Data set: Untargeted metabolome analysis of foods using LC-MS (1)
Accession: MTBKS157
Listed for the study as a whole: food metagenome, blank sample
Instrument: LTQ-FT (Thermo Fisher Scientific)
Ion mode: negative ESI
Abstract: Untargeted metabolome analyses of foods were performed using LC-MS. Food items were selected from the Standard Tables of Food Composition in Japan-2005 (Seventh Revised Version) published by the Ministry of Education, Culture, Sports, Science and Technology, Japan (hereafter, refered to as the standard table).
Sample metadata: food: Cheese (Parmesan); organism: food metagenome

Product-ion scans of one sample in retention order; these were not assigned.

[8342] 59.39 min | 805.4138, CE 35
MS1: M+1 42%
mass = 446.379 | rel = 10
mass = 463.375 | rel = 6
mass = 473.357 | rel = 16
mass = 505.326 | rel = 6
mass = 591.390 | rel = 5
mass = 646.467 | rel = 6
mass = 672.450 | rel = 90
mass = 673.431 | rel = 36
mass = 690.364 | rel = 100
mass = 691.512 | rel = 49

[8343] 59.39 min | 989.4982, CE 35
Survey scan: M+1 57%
mass = 745.471 | rel = 22
mass = 746.488 | rel = 11
mass = 860.490 | rel = 100
mass = 861.504 | rel = 42
mass = 927.587 | rel = 4
mass = 945.640 | rel = 4
mass = 971.467 | rel = 27
mass = 972.565 | rel = 16

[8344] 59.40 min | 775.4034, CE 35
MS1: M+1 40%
mass = 244.182 | rel = 16
mass = 416.181 | rel = 20
mass = 433.355 | rel = 10
mass = 434.316 | rel = 20
mass = 473.375 | rel = 86
mass = 474.395 | rel = 23
mass = 505.389 | rel = 11
mass = 616.432 | rel = 10
mass = 660.372 | rel = 100
mass = 661.433 | rel = 37

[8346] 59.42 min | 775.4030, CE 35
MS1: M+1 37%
mass = 244.166 | rel = 13
mass = 358.174 | rel = 6
mass = 416.185 | rel = 11
mass = 433.411 | rel = 8
mass = 434.334 | rel = 17
mass = 473.338 | rel = 74
mass = 505.356 | rel = 7
mass = 600.411 | rel = 7
mass = 616.544 | rel = 7
mass = 660.358 | rel = 100

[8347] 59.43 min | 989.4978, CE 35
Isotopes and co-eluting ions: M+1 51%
mass = 745.436 | rel = 21
mass = 746.484 | rel = 11
mass = 860.520 | rel = 100
mass = 861.618 | rel = 44
mass = 927.538 | rel = 4
mass = 945.574 | rel = 4
mass = 946.669 | rel = 4
mass = 971.500 | rel = 27
mass = 972.495 | rel = 15

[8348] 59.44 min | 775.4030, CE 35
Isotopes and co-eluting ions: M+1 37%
mass = 244.093 | rel = 15
mass = 416.046 | rel = 16
mass = 434.289 | rel = 18
mass = 473.326 | rel = 78
mass = 474.474 | rel = 27
mass = 505.329 | rel = 11
mass = 600.386 | rel = 6
mass = 616.416 | rel = 7
mass = 660.356 | rel = 100
mass = 661.448 | rel = 44

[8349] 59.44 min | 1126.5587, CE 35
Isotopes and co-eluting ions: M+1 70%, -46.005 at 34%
mass = 683.904 | rel = 26
mass = 689.595 | rel = 30
mass = 1047.989 | rel = 59
mass = 1059.875 | rel = 68
mass = 1083.105 | rel = 92
mass = 1091.319 | rel = 25
mass = 1096.992 | rel = 100
mass = 1104.909 | rel = 79
mass = 1105.661 | rel = 55
mass = 1106.273 | rel = 98

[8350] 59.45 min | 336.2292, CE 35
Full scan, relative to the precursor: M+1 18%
mass = 109.953 | rel = 4
mass = 136.979 | rel = 5
mass = 153.981 | rel = 83
mass = 199.153 | rel = 30
mass = 247.268 | rel = 6
mass = 274.326 | rel = 100
mass = 292.237 | rel = 26
mass = 318.195 | rel = 9

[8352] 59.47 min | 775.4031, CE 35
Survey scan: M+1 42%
mass = 244.156 | rel = 15
mass = 416.056 | rel = 21
mass = 433.345 | rel = 10
mass = 434.322 | rel = 16
mass = 473.365 | rel = 83
mass = 474.369 | rel = 22
mass = 505.269 | rel = 13
mass = 600.471 | rel = 7
mass = 660.333 | rel = 100
mass = 661.490 | rel = 44

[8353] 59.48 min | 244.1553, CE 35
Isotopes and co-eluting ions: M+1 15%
mass = 84.924 | rel = 10
mass = 114.003 | rel = 3
mass = 130.067 | rel = 43
mass = 182.096 | rel = 5
mass = 200.095 | rel = 100
mass = 226.178 | rel = 4

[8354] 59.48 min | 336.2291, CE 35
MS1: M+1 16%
mass = 109.970 | rel = 5
mass = 137.044 | rel = 4
mass = 154.074 | rel = 100
mass = 199.175 | rel = 36
mass = 247.281 | rel = 6
mass = 274.255 | rel = 92
mass = 292.335 | rel = 33
mass = 318.225 | rel = 7

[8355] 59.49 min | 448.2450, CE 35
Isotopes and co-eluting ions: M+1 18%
mass = 201.019 | rel = 8
mass = 228.088 | rel = 65
mass = 235.167 | rel = 7
mass = 242.092 | rel = 100
mass = 273.166 | rel = 7
mass = 315.340 | rel = 9
mass = 359.331 | rel = 6
mass = 376.407 | rel = 9
mass = 404.233 | rel = 15
mass = 412.283 | rel = 7

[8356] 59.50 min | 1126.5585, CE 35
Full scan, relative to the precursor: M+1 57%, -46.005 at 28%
mass = 805.550 | rel = 27
mass = 812.186 | rel = 44
mass = 827.611 | rel = 34
mass = 898.300 | rel = 100
mass = 996.211 | rel = 74
mass = 1008.628 | rel = 55
mass = 1083.942 | rel = 30
mass = 1105.384 | rel = 76
mass = 1109.859 | rel = 85
mass = 1118.318 | rel = 30

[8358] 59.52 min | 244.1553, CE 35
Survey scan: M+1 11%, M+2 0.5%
mass = 85.014 | rel = 12
mass = 114.056 | rel = 4
mass = 130.014 | rel = 40
mass = 182.153 | rel = 5
mass = 200.107 | rel = 100
mass = 226.133 | rel = 4

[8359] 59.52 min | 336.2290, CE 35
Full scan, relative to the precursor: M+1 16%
mass = 110.046 | rel = 7
mass = 137.031 | rel = 4
mass = 153.984 | rel = 100
mass = 199.135 | rel = 36
mass = 222.084 | rel = 3
mass = 247.222 | rel = 6
mass = 274.275 | rel = 97
mass = 292.288 | rel = 35
mass = 298.156 | rel = 3
mass = 318.129 | rel = 7

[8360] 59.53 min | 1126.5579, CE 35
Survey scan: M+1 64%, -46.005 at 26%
mass = 561.132 | rel = 87
mass = 767.787 | rel = 17
mass = 955.083 | rel = 17
mass = 963.788 | rel = 41
mass = 964.638 | rel = 39
mass = 1060.112 | rel = 18
mass = 1082.572 | rel = 80
mass = 1097.123 | rel = 18
mass = 1105.036 | rel = 100
mass = 1117.801 | rel = 52

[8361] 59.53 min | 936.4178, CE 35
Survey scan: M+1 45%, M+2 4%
mass = 377.156 | rel = 3
mass = 487.225 | rel = 4
mass = 692.342 | rel = 21
mass = 807.490 | rel = 100
mass = 874.576 | rel = 3
mass = 892.394 | rel = 6
mass = 918.468 | rel = 28

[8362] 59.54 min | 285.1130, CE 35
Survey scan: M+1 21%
mass = 241.138 | rel = 100
mass = 257.199 | rel = 7
mass = 267.194 | rel = 74

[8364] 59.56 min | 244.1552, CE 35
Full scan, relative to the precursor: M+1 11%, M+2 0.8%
mass = 84.978 | rel = 12
mass = 130.004 | rel = 41
mass = 182.213 | rel = 5
mass = 200.173 | rel = 100

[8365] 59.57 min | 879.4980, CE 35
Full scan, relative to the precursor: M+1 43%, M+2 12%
mass = 471.430 | rel = 4
mass = 492.380 | rel = 13
mass = 520.865 | rel = 4
mass = 521.531 | rel = 12
mass = 538.403 | rel = 7
mass = 570.382 | rel = 4
mass = 618.626 | rel = 7
mass = 669.500 | rel = 15
mass = 704.569 | rel = 21
mass = 748.444 | rel = 100

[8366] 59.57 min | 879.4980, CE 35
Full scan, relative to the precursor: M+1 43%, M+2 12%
mass = 492.435 | rel = 18
mass = 521.345 | rel = 14
mass = 522.391 | rel = 7
mass = 538.557 | rel = 6
mass = 618.433 | rel = 11
mass = 669.408 | rel = 13
mass = 704.482 | rel = 21
mass = 705.566 | rel = 9
mass = 748.442 | rel = 100
mass = 749.520 | rel = 39

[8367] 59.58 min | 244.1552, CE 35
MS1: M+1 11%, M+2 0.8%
mass = 85.006 | rel = 12
mass = 114.049 | rel = 4
mass = 130.027 | rel = 47
mass = 131.040 | rel = 7
mass = 182.145 | rel = 5
mass = 200.134 | rel = 100
mass = 201.141 | rel = 29
mass = 226.194 | rel = 4

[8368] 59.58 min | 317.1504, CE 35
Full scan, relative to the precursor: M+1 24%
mass = 130.053 | rel = 8
mass = 142.062 | rel = 24
mass = 158.077 | rel = 6
mass = 186.009 | rel = 17
mass = 188.062 | rel = 7
mass = 255.177 | rel = 40
mass = 273.183 | rel = 100
mass = 281.337 | rel = 3
mass = 299.266 | rel = 29

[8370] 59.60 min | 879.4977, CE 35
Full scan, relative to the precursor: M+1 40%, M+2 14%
mass = 471.358 | rel = 5
mass = 492.380 | rel = 14
mass = 521.398 | rel = 15
mass = 538.423 | rel = 6
mass = 618.550 | rel = 8
mass = 665.572 | rel = 5
mass = 669.464 | rel = 13
mass = 704.413 | rel = 26
mass = 748.439 | rel = 100
mass = 749.447 | rel = 6

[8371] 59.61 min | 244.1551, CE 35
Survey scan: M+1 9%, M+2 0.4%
mass = 85.012 | rel = 14
mass = 85.994 | rel = 3
mass = 114.006 | rel = 5
mass = 130.002 | rel = 51
mass = 131.029 | rel = 11
mass = 182.186 | rel = 5
mass = 200.128 | rel = 100
mass = 201.184 | rel = 50
mass = 226.213 | rel = 3

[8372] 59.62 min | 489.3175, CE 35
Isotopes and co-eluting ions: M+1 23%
mass = 244.138 | rel = 100

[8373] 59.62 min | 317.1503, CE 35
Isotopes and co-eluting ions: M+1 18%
mass = 130.071 | rel = 13
mass = 142.104 | rel = 23
mass = 156.035 | rel = 4
mass = 158.006 | rel = 7
mass = 186.092 | rel = 20
mass = 188.100 | rel = 7
mass = 255.173 | rel = 51
mass = 273.162 | rel = 100
mass = 281.273 | rel = 4
mass = 299.303 | rel = 25

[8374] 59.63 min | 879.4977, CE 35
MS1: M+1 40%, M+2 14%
mass = 492.421 | rel = 14
mass = 493.483 | rel = 8
mass = 521.365 | rel = 9
mass = 538.424 | rel = 7
mass = 669.524 | rel = 9
mass = 670.540 | rel = 11
mass = 704.503 | rel = 13
mass = 705.527 | rel = 16
mass = 748.419 | rel = 100
mass = 749.442 | rel = 66

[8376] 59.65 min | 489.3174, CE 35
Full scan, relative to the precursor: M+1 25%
mass = 244.110 | rel = 100

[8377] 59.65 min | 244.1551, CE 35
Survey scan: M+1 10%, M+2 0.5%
mass = 84.958 | rel = 13
mass = 114.030 | rel = 5
mass = 130.020 | rel = 52
mass = 131.055 | rel = 10
mass = 182.141 | rel = 5
mass = 200.149 | rel = 100
mass = 201.158 | rel = 33
mass = 226.077 | rel = 4

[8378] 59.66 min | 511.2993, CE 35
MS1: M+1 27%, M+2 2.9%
mass = 244.182 | rel = 100
mass = 493.346 | rel = 7

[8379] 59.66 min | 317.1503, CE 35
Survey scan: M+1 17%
mass = 130.028 | rel = 9
mass = 142.067 | rel = 20
mass = 158.112 | rel = 8
mass = 186.043 | rel = 16
mass = 188.142 | rel = 10
mass = 255.164 | rel = 46
mass = 273.189 | rel = 100
mass = 281.251 | rel = 3
mass = 299.162 | rel = 20

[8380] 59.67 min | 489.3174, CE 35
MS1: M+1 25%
mass = 244.136 | rel = 100
mass = 245.196 | rel = 99
mass = 454.247 | rel = 7

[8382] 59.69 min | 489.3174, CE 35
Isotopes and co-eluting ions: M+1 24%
mass = 244.138 | rel = 100

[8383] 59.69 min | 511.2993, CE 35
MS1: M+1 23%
mass = 244.144 | rel = 100
mass = 493.314 | rel = 5

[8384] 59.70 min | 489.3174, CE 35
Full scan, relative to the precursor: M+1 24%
mass = 244.158 | rel = 100
mass = 245.214 | rel = 89
mass = 453.971 | rel = 7

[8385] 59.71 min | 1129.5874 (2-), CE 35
mass = 582.451 | rel = 27
mass = 829.625 | rel = 37
mass = 838.252 | rel = 100
mass = 902.259 | rel = 65
mass = 1108.887 | rel = 57
mass = 1111.980 | rel = 28
mass = 1804.847 | rel = 56
mass = 1805.840 | rel = 39
mass = 1866.830 | rel = 45
mass = 1867.830 | rel = 32

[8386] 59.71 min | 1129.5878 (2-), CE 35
mass = 582.323 | rel = 27
mass = 829.297 | rel = 31
mass = 838.065 | rel = 100
mass = 902.121 | rel = 75
mass = 911.183 | rel = 22
mass = 1047.367 | rel = 40
mass = 1108.757 | rel = 56
mass = 1676.813 | rel = 37
mass = 1804.789 | rel = 55
mass = 1866.897 | rel = 46

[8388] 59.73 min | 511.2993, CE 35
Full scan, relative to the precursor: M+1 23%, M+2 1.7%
mass = 200.202 | rel = 3
mass = 244.139 | rel = 100
mass = 493.260 | rel = 5

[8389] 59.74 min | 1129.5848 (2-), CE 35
mass = 838.243 | rel = 100
mass = 902.225 | rel = 81
mass = 942.084 | rel = 42
mass = 1047.339 | rel = 51
mass = 1108.938 | rel = 45
mass = 1112.561 | rel = 36
mass = 1804.833 | rel = 57
mass = 1805.863 | rel = 50
mass = 1866.908 | rel = 37
mass = 1867.864 | rel = 31

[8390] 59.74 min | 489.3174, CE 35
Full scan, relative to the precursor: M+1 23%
mass = 244.158 | rel = 100
mass = 245.250 | rel = 87

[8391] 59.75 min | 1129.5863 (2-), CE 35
mass = 829.425 | rel = 35
mass = 838.126 | rel = 100
mass = 902.028 | rel = 48
mass = 1047.115 | rel = 31
mass = 1108.577 | rel = 43
mass = 1112.095 | rel = 44
mass = 1676.722 | rel = 23
mass = 1804.858 | rel = 68
mass = 1805.928 | rel = 21
mass = 1866.908 | rel = 41

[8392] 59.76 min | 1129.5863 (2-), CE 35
mass = 374.252 | rel = 38
mass = 829.732 | rel = 40
mass = 838.281 | rel = 100
mass = 902.296 | rel = 92
mass = 1047.430 | rel = 61
mass = 1108.831 | rel = 42
mass = 1112.688 | rel = 73
mass = 1804.792 | rel = 41
mass = 1805.827 | rel = 44
mass = 1867.806 | rel = 51

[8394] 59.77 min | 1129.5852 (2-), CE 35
mass = 838.259 | rel = 100
mass = 902.229 | rel = 83
mass = 1047.445 | rel = 63
mass = 1108.795 | rel = 60
mass = 1676.875 | rel = 33
mass = 1804.873 | rel = 58
mass = 1805.835 | rel = 54
mass = 1866.886 | rel = 45
mass = 1867.863 | rel = 34
mass = 1989.767 | rel = 76

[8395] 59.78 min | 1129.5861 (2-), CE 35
mass = 829.517 | rel = 24
mass = 838.109 | rel = 100
mass = 902.138 | rel = 51
mass = 941.874 | rel = 24
mass = 1047.277 | rel = 41
mass = 1108.589 | rel = 39
mass = 1111.945 | rel = 30
mass = 1676.821 | rel = 27
mass = 1804.793 | rel = 59
mass = 1866.893 | rel = 44

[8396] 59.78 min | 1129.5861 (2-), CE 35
mass = 830.157 | rel = 32
mass = 838.181 | rel = 100
mass = 902.456 | rel = 96
mass = 1047.364 | rel = 47
mass = 1108.922 | rel = 52
mass = 1112.792 | rel = 51
mass = 1804.917 | rel = 51
mass = 1805.847 | rel = 51
mass = 1866.956 | rel = 36
mass = 1867.939 | rel = 38

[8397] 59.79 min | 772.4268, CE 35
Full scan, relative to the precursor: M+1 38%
mass = 465.450 | rel = 4
mass = 509.406 | rel = 12
mass = 527.387 | rel = 100
mass = 754.332 | rel = 3

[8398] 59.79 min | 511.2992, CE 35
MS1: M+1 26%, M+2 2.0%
mass = 200.126 | rel = 3
mass = 244.158 | rel = 100
mass = 245.137 | rel = 13
mass = 493.321 | rel = 5

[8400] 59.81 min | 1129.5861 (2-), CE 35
mass = 829.713 | rel = 69
mass = 837.960 | rel = 88
mass = 838.716 | rel = 100
mass = 902.331 | rel = 89
mass = 1047.271 | rel = 49
mass = 1109.047 | rel = 49
mass = 1804.854 | rel = 56
mass = 1805.836 | rel = 55
mass = 1866.758 | rel = 40
mass = 1867.862 | rel = 49

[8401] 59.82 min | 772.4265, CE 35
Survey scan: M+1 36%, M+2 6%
mass = 413.317 | rel = 4
mass = 465.386 | rel = 4
mass = 509.380 | rel = 13
mass = 527.288 | rel = 100

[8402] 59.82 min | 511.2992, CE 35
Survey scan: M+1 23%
mass = 200.250 | rel = 3
mass = 244.197 | rel = 100
mass = 245.266 | rel = 12
mass = 493.305 | rel = 5

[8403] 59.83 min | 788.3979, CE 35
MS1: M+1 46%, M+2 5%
mass = 298.123 | rel = 5
mass = 542.304 | rel = 20
mass = 543.326 | rel = 100

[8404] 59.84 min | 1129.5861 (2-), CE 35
mass = 838.368 | rel = 100
mass = 839.318 | rel = 44
mass = 902.362 | rel = 47
mass = 903.009 | rel = 38
mass = 942.533 | rel = 35
mass = 1047.781 | rel = 68
mass = 1112.432 | rel = 38
mass = 1805.880 | rel = 58
mass = 1806.819 | rel = 36
mass = 1867.838 | rel = 41

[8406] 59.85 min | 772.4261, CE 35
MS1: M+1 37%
mass = 413.346 | rel = 3
mass = 465.390 | rel = 5
mass = 509.407 | rel = 12
mass = 527.310 | rel = 100
mass = 754.291 | rel = 3

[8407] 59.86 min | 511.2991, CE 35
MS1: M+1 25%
mass = 244.192 | rel = 100
mass = 245.221 | rel = 11
mass = 493.308 | rel = 6

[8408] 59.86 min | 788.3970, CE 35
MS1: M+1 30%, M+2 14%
mass = 298.033 | rel = 7
mass = 542.200 | rel = 18
mass = 543.310 | rel = 100

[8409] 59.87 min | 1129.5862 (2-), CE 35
mass = 838.414 | rel = 100
mass = 839.295 | rel = 46
mass = 902.460 | rel = 49
mass = 1047.677 | rel = 64
mass = 1109.086 | rel = 47
mass = 1112.578 | rel = 36
mass = 1113.243 | rel = 42
mass = 1805.871 | rel = 71
mass = 1806.870 | rel = 43
mass = 1867.893 | rel = 40

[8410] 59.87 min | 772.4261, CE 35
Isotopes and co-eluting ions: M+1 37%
mass = 413.380 | rel = 3
mass = 465.384 | rel = 4
mass = 509.316 | rel = 10
mass = 510.398 | rel = 5
mass = 527.343 | rel = 100
mass = 528.312 | rel = 39
mass = 754.165 | rel = 4

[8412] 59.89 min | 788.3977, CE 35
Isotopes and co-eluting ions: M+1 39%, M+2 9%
mass = 298.085 | rel = 8
mass = 542.269 | rel = 31
mass = 543.224 | rel = 100

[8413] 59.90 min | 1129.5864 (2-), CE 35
mass = 830.281 | rel = 30
mass = 838.721 | rel = 100
mass = 902.621 | rel = 83
mass = 1047.779 | rel = 62
mass = 1109.315 | rel = 61
mass = 1112.594 | rel = 49
mass = 1805.914 | rel = 54
mass = 1806.991 | rel = 34
mass = 1867.853 | rel = 58
mass = 1868.921 | rel = 38

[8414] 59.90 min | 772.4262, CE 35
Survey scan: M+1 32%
mass = 509.366 | rel = 11
mass = 510.458 | rel = 4
mass = 527.327 | rel = 100
mass = 528.281 | rel = 32
mass = 754.200 | rel = 3

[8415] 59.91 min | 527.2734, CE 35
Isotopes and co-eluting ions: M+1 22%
mass = 244.123 | rel = 100

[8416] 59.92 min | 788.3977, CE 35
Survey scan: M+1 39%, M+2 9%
mass = 298.214 | rel = 3
mass = 299.186 | rel = 5
mass = 543.167 | rel = 100
mass = 544.335 | rel = 90

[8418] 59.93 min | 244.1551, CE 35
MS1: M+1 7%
mass = 85.017 | rel = 12
mass = 114.028 | rel = 4
mass = 130.091 | rel = 47
mass = 182.115 | rel = 5
mass = 200.118 | rel = 100
mass = 226.066 | rel = 5

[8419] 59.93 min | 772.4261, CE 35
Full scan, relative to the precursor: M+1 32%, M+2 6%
mass = 465.392 | rel = 4
mass = 509.361 | rel = 13
mass = 510.344 | rel = 5
mass = 527.296 | rel = 100
mass = 528.379 | rel = 45
mass = 754.169 | rel = 3

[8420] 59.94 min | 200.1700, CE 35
mass = 84.990 | rel = 100
mass = 86.004 | rel = 4
mass = 112.971 | rel = 7
mass = 114.054 | rel = 28
mass = 170.119 | rel = 5
mass = 182.149 | rel = 25

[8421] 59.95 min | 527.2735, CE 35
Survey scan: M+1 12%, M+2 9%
mass = 244.237 | rel = 100

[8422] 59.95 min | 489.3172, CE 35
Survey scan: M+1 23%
mass = 244.103 | rel = 100
mass = 245.255 | rel = 97
mass = 246.277 | rel = 62
mass = 405.208 | rel = 3
mass = 445.155 | rel = 7

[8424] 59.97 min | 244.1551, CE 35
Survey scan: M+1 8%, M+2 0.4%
mass = 84.932 | rel = 11
mass = 113.970 | rel = 3
mass = 130.013 | rel = 49
mass = 182.206 | rel = 6
mass = 200.130 | rel = 100

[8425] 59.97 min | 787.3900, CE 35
mass = 498.341 | rel = 4
mass = 541.380 | rel = 14
mass = 542.247 | rel = 100

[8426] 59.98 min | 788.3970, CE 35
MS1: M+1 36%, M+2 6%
mass = 298.024 | rel = 5
mass = 299.224 | rel = 5
mass = 522.087 | rel = 4
mass = 543.175 | rel = 61
mass = 544.347 | rel = 100
mass = 610.866 | rel = 4
mass = 756.917 | rel = 4

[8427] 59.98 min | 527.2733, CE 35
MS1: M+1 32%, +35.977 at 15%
mass = 244.146 | rel = 100
mass = 509.371 | rel = 4

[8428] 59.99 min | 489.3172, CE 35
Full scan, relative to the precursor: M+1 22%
mass = 244.139 | rel = 100
mass = 245.184 | rel = 74
mass = 246.255 | rel = 66
mass = 445.288 | rel = 8

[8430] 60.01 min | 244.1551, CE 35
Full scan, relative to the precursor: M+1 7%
mass = 84.949 | rel = 10
mass = 114.014 | rel = 3
mass = 130.087 | rel = 48
mass = 182.119 | rel = 7
mass = 200.115 | rel = 100
mass = 226.219 | rel = 4

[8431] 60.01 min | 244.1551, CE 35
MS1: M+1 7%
mass = 84.972 | rel = 12
mass = 114.075 | rel = 4
mass = 130.022 | rel = 53
mass = 130.997 | rel = 9
mass = 182.151 | rel = 6
mass = 200.142 | rel = 100
mass = 201.149 | rel = 33
mass = 226.149 | rel = 4

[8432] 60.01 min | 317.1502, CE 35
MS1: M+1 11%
mass = 130.055 | rel = 11
mass = 142.051 | rel = 21
mass = 156.052 | rel = 4
mass = 157.927 | rel = 7
mass = 186.024 | rel = 19
mass = 188.137 | rel = 14
mass = 255.258 | rel = 40
mass = 273.237 | rel = 100
mass = 281.313 | rel = 4
mass = 299.194 | rel = 20

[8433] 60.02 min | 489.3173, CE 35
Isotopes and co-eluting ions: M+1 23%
mass = 244.186 | rel = 100
mass = 245.187 | rel = 70
mass = 246.265 | rel = 89
mass = 264.260 | rel = 3
mass = 288.323 | rel = 3
mass = 395.154 | rel = 3
mass = 409.064 | rel = 4
mass = 447.229 | rel = 4
mass = 455.141 | rel = 4

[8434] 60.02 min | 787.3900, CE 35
mass = 341.108 | rel = 11
mass = 527.586 | rel = 4
mass = 542.197 | rel = 100
mass = 756.733 | rel = 6
mass = 769.398 | rel = 7

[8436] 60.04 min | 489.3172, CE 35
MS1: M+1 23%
mass = 244.204 | rel = 100

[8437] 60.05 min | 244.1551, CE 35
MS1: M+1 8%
mass = 84.907 | rel = 12
mass = 114.072 | rel = 5
mass = 130.034 | rel = 53
mass = 131.032 | rel = 9
mass = 182.130 | rel = 4
mass = 200.124 | rel = 100
mass = 201.125 | rel = 35

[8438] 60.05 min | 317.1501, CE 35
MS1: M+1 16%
mass = 129.949 | rel = 9
mass = 142.051 | rel = 17
mass = 158.056 | rel = 9
mass = 170.031 | rel = 4
mass = 186.132 | rel = 16
mass = 187.993 | rel = 19
mass = 203.110 | rel = 4
mass = 255.192 | rel = 38
mass = 273.177 | rel = 100
mass = 299.197 | rel = 23

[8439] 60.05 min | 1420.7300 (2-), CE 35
mass = 960.505 | rel = 80
mass = 1158.337 | rel = 100
mass = 1382.582 | rel = 22
mass = 1399.366 | rel = 40
mass = 1402.621 | rel = 30
mass = 1403.225 | rel = 22
mass = 1716.756 | rel = 18
mass = 1733.783 | rel = 32
mass = 1861.849 | rel = 67
mass = 1862.808 | rel = 50

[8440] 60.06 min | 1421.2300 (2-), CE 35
mass = 960.529 | rel = 77
mass = 961.518 | rel = 33
mass = 1158.486 | rel = 100
mass = 1383.438 | rel = 32
mass = 1399.794 | rel = 61
mass = 1403.390 | rel = 48
mass = 1734.829 | rel = 42
mass = 1861.997 | rel = 48
mass = 1862.945 | rel = 94
mass = 1863.892 | rel = 27

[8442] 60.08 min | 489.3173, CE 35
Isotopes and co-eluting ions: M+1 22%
mass = 244.157 | rel = 100

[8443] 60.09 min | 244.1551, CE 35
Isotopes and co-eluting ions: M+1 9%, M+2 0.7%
mass = 84.975 | rel = 14
mass = 114.104 | rel = 4
mass = 129.994 | rel = 58
mass = 131.044 | rel = 12
mass = 182.135 | rel = 5
mass = 200.111 | rel = 100
mass = 201.112 | rel = 38
mass = 226.090 | rel = 4

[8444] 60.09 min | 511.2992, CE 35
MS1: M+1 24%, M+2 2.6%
mass = 244.185 | rel = 100
mass = 493.378 | rel = 8

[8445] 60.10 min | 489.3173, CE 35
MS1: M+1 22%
mass = 244.156 | rel = 100
mass = 245.213 | rel = 87
mass = 454.227 | rel = 6

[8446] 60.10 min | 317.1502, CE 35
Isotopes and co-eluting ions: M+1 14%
mass = 129.924 | rel = 8
mass = 142.112 | rel = 13
mass = 144.064 | rel = 5
mass = 158.033 | rel = 4
mass = 186.047 | rel = 12
mass = 188.073 | rel = 32
mass = 203.156 | rel = 8
mass = 255.224 | rel = 27
mass = 273.226 | rel = 100
mass = 299.248 | rel = 30

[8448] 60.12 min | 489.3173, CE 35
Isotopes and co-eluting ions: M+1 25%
mass = 244.154 | rel = 100

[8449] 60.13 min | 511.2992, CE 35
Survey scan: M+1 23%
mass = 200.255 | rel = 3
mass = 244.191 | rel = 100
mass = 493.269 | rel = 5

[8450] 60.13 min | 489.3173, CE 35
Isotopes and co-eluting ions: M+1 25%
mass = 244.129 | rel = 84
mass = 245.240 | rel = 100
mass = 454.167 | rel = 7

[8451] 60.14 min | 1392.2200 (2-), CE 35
mass = 960.542 | rel = 100
mass = 961.579 | rel = 27
mass = 1106.605 | rel = 30
mass = 1129.791 | rel = 97
mass = 1370.646 | rel = 29
mass = 1374.631 | rel = 24
mass = 1659.616 | rel = 24
mass = 1676.763 | rel = 38
mass = 1804.806 | rel = 86
mass = 1805.839 | rel = 67

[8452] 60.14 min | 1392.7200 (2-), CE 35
mass = 960.528 | rel = 100
mass = 961.561 | rel = 43
mass = 1129.627 | rel = 40
mass = 1130.331 | rel = 93
mass = 1371.124 | rel = 43
mass = 1374.459 | rel = 42
mass = 1676.765 | rel = 32
mass = 1677.799 | rel = 35
mass = 1804.909 | rel = 75
mass = 1805.887 | rel = 75

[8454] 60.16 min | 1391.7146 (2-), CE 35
mass = 863.543 | rel = 29
mass = 960.502 | rel = 100
mass = 1106.599 | rel = 33
mass = 1120.893 | rel = 26
mass = 1129.615 | rel = 59
mass = 1130.229 | rel = 38
mass = 1370.942 | rel = 52
mass = 1676.795 | rel = 43
mass = 1804.855 | rel = 95
mass = 1805.903 | rel = 55

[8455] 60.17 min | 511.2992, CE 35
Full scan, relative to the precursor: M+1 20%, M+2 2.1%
mass = 244.114 | rel = 100
mass = 493.323 | rel = 5

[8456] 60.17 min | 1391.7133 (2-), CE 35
mass = 960.517 | rel = 76
mass = 961.618 | rel = 51
mass = 1130.082 | rel = 100
mass = 1130.797 | rel = 27
mass = 1195.549 | rel = 33
mass = 1371.278 | rel = 46
mass = 1374.528 | rel = 40
mass = 1677.812 | rel = 38
mass = 1804.861 | rel = 47
mass = 1805.869 | rel = 91

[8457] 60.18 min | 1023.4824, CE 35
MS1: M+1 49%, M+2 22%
mass = 562.505 | rel = 5
mass = 779.508 | rel = 22
mass = 894.455 | rel = 100
mass = 961.640 | rel = 3
mass = 979.530 | rel = 5
mass = 1005.454 | rel = 28

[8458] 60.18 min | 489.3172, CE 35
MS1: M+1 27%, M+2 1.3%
mass = 244.131 | rel = 100
mass = 245.179 | rel = 93
mass = 293.180 | rel = 3
mass = 427.438 | rel = 3
mass = 446.494 | rel = 6
mass = 454.117 | rel = 22
mass = 455.003 | rel = 9
mass = 472.207 | rel = 6

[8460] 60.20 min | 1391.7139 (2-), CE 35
mass = 863.478 | rel = 28
mass = 960.458 | rel = 96
mass = 961.536 | rel = 26
mass = 1129.777 | rel = 100
mass = 1370.870 | rel = 54
mass = 1374.118 | rel = 33
mass = 1659.839 | rel = 36
mass = 1676.828 | rel = 40
mass = 1804.812 | rel = 100
mass = 1805.857 | rel = 62

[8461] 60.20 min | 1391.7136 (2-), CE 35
mass = 960.495 | rel = 70
mass = 961.527 | rel = 50
mass = 1130.036 | rel = 81
mass = 1130.643 | rel = 30
mass = 1371.062 | rel = 38
mass = 1659.690 | rel = 30
mass = 1660.772 | rel = 29
mass = 1677.791 | rel = 38
mass = 1804.800 | rel = 44
mass = 1805.882 | rel = 100
